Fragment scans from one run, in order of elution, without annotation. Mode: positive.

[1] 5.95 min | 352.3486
270.2657 100
352.3480 22
271.2691 16
88.0441 3

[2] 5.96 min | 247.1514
124.0608 100
148.0647 20
107.0329 11
83.0283 6
149.0698 5
165.0905 4

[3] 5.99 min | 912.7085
912.7087 100
616.3876 8
262.1283 7
785.6016 3
263.1288 3
352.1618 3
489.2896 3
617.4012 2
259.1544 2
672.5193 2
376.1948 2
377.2254 2
909.5962 2
197.1151 2
117.0435 2
282.1276 2
910.5460 1
169.0808 1
910.4224 1

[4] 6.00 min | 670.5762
670.5774 100
329.1046 47
374.2589 47
357.0989 46
389.1261 21
330.1048 12
375.2652 11
283.0952 9
667.4299 9
311.0895 7
358.1048 7
283.2515 7
390.1289 6
117.0430 5
313.1007 5
311.2867 4
339.0891 4
295.0963 4
668.6240 3
124.9959 3
668.4071 3
667.3114 3

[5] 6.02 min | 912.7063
912.7070 100
262.1281 9
616.3876 6
489.2875 6
376.2008 3
672.5179 3
909.4958 2
558.4391 2
617.3997 2
263.1282 2
673.5270 2
209.0712 2
785.5947 2
352.1667 1
117.0463 1
559.4601 1
909.5510 1
851.4138 1
341.1331 1
818.6331 1

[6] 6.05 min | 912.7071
912.7068 100
262.1280 7
616.3934 6
617.3989 4
489.2866 4
672.5153 3
910.5676 2
490.2923 2
376.2072 2
909.5203 2
909.5832 2
133.0780 2
618.3975 2
377.2297 2
910.5164 2
167.0652 2
474.2880 2
673.5121 2
785.6047 2
361.1576 2

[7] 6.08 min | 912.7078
912.7090 100
262.1273 5
672.5244 3
785.6084 3
489.2899 3
376.2024 3
616.3925 3
910.5120 2
213.1430 2
617.3951 1
786.6033 1
490.2993 1
145.0769 1

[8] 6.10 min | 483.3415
423.3173 100
201.0366 96
424.3175 27
105.0385 22
117.0453 22
255.2178 21
483.3404 18
173.1088 17
109.0724 16
121.0735 16
179.0462 14
127.0517 14

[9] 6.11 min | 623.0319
623.0312 100
540.0042 89
477.9850 35
558.0152 30
393.9631 22
475.9899 20
455.9827 18
413.9706 14
415.9663 13
331.9436 10
541.0063 10
351.9512 7
289.9313 6
457.9788 6
353.9473 5
329.9487 4
269.9228 4
333.9400 4
287.9347 4
395.9594 4
478.9820 4
125.9651 4

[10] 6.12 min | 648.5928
268.2497 100
269.2547 25
546.5583 18
198.1680 11
212.1830 9
547.5582 6
184.1503 6
142.0969 4
117.0434 4
111.0865 4
125.1068 4
156.1153 3

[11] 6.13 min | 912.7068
912.7068 100
616.3942 6
262.1291 5
376.2010 4
672.5145 3
489.2951 3
909.5156 2
785.6113 2
909.5687 2
910.5898 2
558.4563 2
479.2825 2
184.8713 2

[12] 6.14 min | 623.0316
623.0318 100
540.0038 91
477.9850 36
558.0149 31
475.9899 20
455.9829 20
393.9633 20
413.9699 13
415.9658 12
541.0066 11
331.9442 11
351.9507 8
289.9315 7
457.9773 6
478.9843 4
353.9478 4
290.9157 4
395.9580 4
373.9560 4
287.9353 4
269.9232 4

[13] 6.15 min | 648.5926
268.2502 100
269.2527 21
546.5579 19
198.1674 9
184.1505 8
212.1827 7
547.5607 5
237.2054 4
219.1940 4
128.0795 3
645.4381 3
125.1063 3
111.0878 3

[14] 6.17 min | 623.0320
623.0321 100
540.0043 98
477.9852 40
558.0147 32
475.9895 23
393.9641 22
455.9833 19
413.9700 15
415.9668 14
541.0060 12
331.9437 12
351.9516 8
457.9795 7
289.9310 6
269.9241 5
291.9284 5
373.9566 4
290.9154 4
478.9850 4
353.9457 4
395.9590 4
333.9394 4

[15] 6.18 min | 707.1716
707.1714 100
357.0595 14
355.0598 9
223.0462 8
356.0596 8
301.0491 7
299.0501 7
361.0180 6
360.0230 5
358.0579 5
431.0804 5
300.0500 4
286.9967 4
117.0431 3
359.0197 3
225.0379 3
284.9945 3
224.0499 3
343.0045 3
285.9961 3
281.0401 2
373.0897 2

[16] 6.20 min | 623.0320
623.0322 100
540.0040 98
477.9855 40
558.0152 34
475.9899 24
393.9637 23
455.9828 20
413.9709 15
415.9669 13
331.9444 12
541.0079 11
351.9517 9
289.9314 8
457.9789 6
269.9243 5
353.9462 5
373.9559 4
311.9366 4
395.9597 4
291.9259 4
478.9832 4
125.9653 4

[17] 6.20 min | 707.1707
707.1702 100
357.0598 15
355.0607 11
356.0605 10
299.0507 10
359.0175 7
361.0175 7
223.0471 7
284.9983 6
301.0482 6
300.0513 5
373.0918 5
225.0428 4
358.0572 4
431.0825 4
360.0217 3
224.0470 3
117.0412 3
285.9960 3
286.9919 3
167.0340 3
359.0545 3

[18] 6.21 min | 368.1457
284.2823 100
199.9473 96
165.9564 32
166.9637 26
366.3642 26
285.2854 22
201.9430 15
200.9492 10
167.9699 5
102.0616 4

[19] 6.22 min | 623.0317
623.0319 100
540.0042 93
477.9857 39
558.0154 30
393.9637 23
475.9901 21
455.9824 19
413.9707 15
415.9662 13
331.9439 12
541.0056 11
351.9509 9
289.9315 7
457.9792 6
353.9468 5
291.9258 4
373.9561 4
395.9610 4
333.9392 4
269.9243 4
290.9140 4
125.9657 4

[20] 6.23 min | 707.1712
707.1717 100
357.0597 16
223.0476 9
355.0609 9
356.0638 7
361.0174 7
284.9967 6
299.0500 6
359.0183 6
301.0485 6
358.0624 5
286.9949 5
117.0441 4
431.0820 4
373.0887 4
300.0526 4
372.0946 3
225.0437 3
231.1003 3
359.0518 3
371.0899 2
360.0217 2

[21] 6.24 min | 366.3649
284.2823 100
366.3651 27
285.2853 17
199.9468 6

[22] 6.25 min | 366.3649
284.2822 100
366.3648 24
285.2860 17
199.9471 3

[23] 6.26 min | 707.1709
707.1706 100
357.0596 14
355.0615 10
299.0509 8
301.0479 8
223.0460 7
356.0605 7
359.0201 6
117.0425 6
361.0174 6
284.9958 4
300.0551 4
431.0756 4
373.0899 4
358.0612 4
430.0851 4
167.0346 4
286.9959 3
225.0265 3
285.9954 3
371.0942 3
366.3656 3

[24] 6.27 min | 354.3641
354.3631 100
284.2824 46
98.0296 10
285.2844 8
116.0422 6
270.2676 3
158.1324 3
121.0748 3
187.1256 2

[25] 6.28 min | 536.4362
444.3697 100
119.0586 86
157.0786 76
171.0958 75
145.0767 66
159.0935 64
185.1127 62
197.1134 58
175.1279 50
105.0414 49
183.0961 49
107.0567 48
445.3704 47
121.0740 45
187.1290 44
177.1432 42
211.1278 41
95.0559 38
147.0933 38
133.0770 38
109.0735 38
143.0610 36

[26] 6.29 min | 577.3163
577.3161 100
535.2685 67
536.2715 23
507.2711 8
537.2723 5
534.2662 3
508.2762 3
117.0431 3
461.2303 2
364.3490 2
435.2476 2

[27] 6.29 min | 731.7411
366.3647 100
367.3682 28
284.2825 13
368.3718 4

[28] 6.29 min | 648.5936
268.2497 100
269.2543 28
546.5558 17
212.1822 11
547.5605 9
198.1663 8
184.1490 7
117.0422 4
128.0802 4
219.1933 3
181.1371 3
83.0552 3
149.1096 3

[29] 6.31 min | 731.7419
366.3649 100
367.3683 27
284.2822 11
368.3722 4

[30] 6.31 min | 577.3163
577.3162 100
535.2686 62
536.2723 23
507.2714 7
537.2733 4
534.2648 3
435.2478 3
447.2151 3
549.3245 3
461.2329 2
508.2751 2
517.2568 2

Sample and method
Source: Lyngbya sp.
Acquired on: impact HD
Latitude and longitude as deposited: 4.27 S, 152.34 E
Setting: Papua New Guinea
Shrimp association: shrimp
Material: cyanobacterial biomass
Extract: dichloromethane-methanol (2:1)
Project: Moorena bouillonii extracts
Keywords: Cyanobacterium, Moorena bouillonii
Repository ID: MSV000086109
